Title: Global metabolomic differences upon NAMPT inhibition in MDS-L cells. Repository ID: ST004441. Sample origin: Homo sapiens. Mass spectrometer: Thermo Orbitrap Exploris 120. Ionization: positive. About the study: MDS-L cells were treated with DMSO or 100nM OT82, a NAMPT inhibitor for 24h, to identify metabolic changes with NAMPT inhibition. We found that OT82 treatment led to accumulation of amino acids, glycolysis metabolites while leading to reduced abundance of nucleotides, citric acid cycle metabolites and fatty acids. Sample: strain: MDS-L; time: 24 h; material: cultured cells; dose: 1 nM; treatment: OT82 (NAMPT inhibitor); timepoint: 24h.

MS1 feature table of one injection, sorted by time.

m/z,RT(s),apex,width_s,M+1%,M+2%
336.720,106,8.7e4,1,86,-
289.523,106,8.2e4,1,-,-
178.991,106,6.8e4,49,-,-
160.097,106,3.6e4,17,-,-
261.144,106,1.3e5,1,-,-
426.218,106,1.2e5,18,-,-
139.988,106,9.3e4,4,-,-
169.086,106,4.6e4,21,-,-
365.194,106,4.5e4,19,-,-
123.040,106,3.5e4,14,-,-
370.233,106,1.6e5,1,-,-
109.023,106,1.4e5,5,-,-
391.495,106,1.3e5,1,-,-
328.203,106,1.3e5,1,-,-
114.073,106,1.2e5,34,-,-
391.746,106,1.2e5,1,-,-
328.453,106,1.1e5,1,-,-
101.012,106,8.1e4,2,-,-
133.975,106,7.6e4,11,-,-
83.060,106,7.2e4,5,-,-
319.600,106,7.0e4,1,-,-
173.030,106,4.2e4,46,-,-
185.081,106,4.1e4,45,-,-
305.157,106,4.2e5,1,-,-
300.202,106,3.9e5,2,24,-
283.175,106,3.6e5,1,-,-
115.964,106,3.4e5,8,-,-
157.084,106,1.9e5,3,-,-
320.951,106,1.6e5,1,-,-
117.960,106,1.5e5,6,-,-
80.050,106,1.2e5,7,-,-
157.989,106,9.4e4,7,-,-
115.076,106,7.0e4,4,-,-
147.031,106,4.7e4,5,-,-
110.522,107,2.0e5,3,-,-
180.102,107,1.1e5,1,-,-
99.081,107,1.1e5,2,-,-
344.228,107,3.7e5,1,-,-
316.212,107,3.4e5,1,-,-
246.170,107,2.5e5,1,-,-
332.871,107,2.2e5,1,-,-
227.089,107,1.8e5,1,-,-
227.175,107,1.8e5,1,-,-
349.183,107,1.6e5,1,-,-
327.201,107,1.2e5,1,-,-
225.110,107,1.2e5,3,-,-
249.157,107,1.0e5,2,-,-
114.091,107,8.9e4,6,-,-
183.099,107,7.3e4,2,-,-
187.096,107,5.2e4,1,-,-
952.522,107,4.4e5,1,-,-
779.337,107,4.2e5,1,-,-
659.671,107,3.9e5,1,-,-
952.633,107,3.6e5,1,-,-
388.254,107,3.6e5,1,-,-
910.166,107,3.1e5,1,-,-
857.770,107,3.0e5,1,-,-
659.980,107,2.7e5,1,-,-
660.057,107,2.5e5,1,-,-
712.080,107,1.9e5,1,-,-
766.701,107,1.7e5,1,-,-
111.039,107,1.1e5,4,-,-
131.534,107,8.2e4,2,-,-
659.748,107,4.4e5,2,-,-
659.825,107,4.1e5,2,-,-
788.945,107,3.6e5,1,-,-
845.156,107,3.5e5,1,-,-
789.012,107,3.4e5,1,-,-
659.594,107,3.2e5,1,-,-
952.411,107,3.1e5,1,-,-
715.061,107,3.1e5,1,-,-
788.878,107,2.7e5,1,-,-
857.171,107,2.7e5,1,149,-
845.370,107,2.5e5,1,-,-
432.280,107,2.5e5,1,-,-
845.226,107,1.9e5,1,-,-
910.089,107,1.4e5,1,-,-
714.476,108,4.8e5,1,79,-
933.003,108,3.1e5,2,-,-
933.119,108,2.8e5,1,-,-
932.943,108,2.4e5,1,-,-
881.221,108,2.3e5,2,-,-
476.307,108,2.2e5,1,-,-
715.144,108,1.8e5,1,-,-
881.168,108,2.7e5,1,-,-
829.916,108,4.9e5,2,-,-
746.174,109,1.9e5,2,-,-
829.700,109,4.5e5,2,-,-
215.125,109,4.4e5,2,-,-
834.440,109,4.4e5,1,-,-
829.629,109,2.9e5,2,-,-
114.091,109,2.6e5,2,-,-
757.301,110,2.6e5,2,-,-
119.086,110,4.6e5,13,-,-
100.076,110,3.8e5,16,-,-
218.211,110,3.8e5,1,-,-
118.086,110,2.8e5,16,-,-
94.045,111,4.0e5,6,-,-
110.522,111,3.4e5,3,-,-
171.099,111,3.2e5,2,-,-
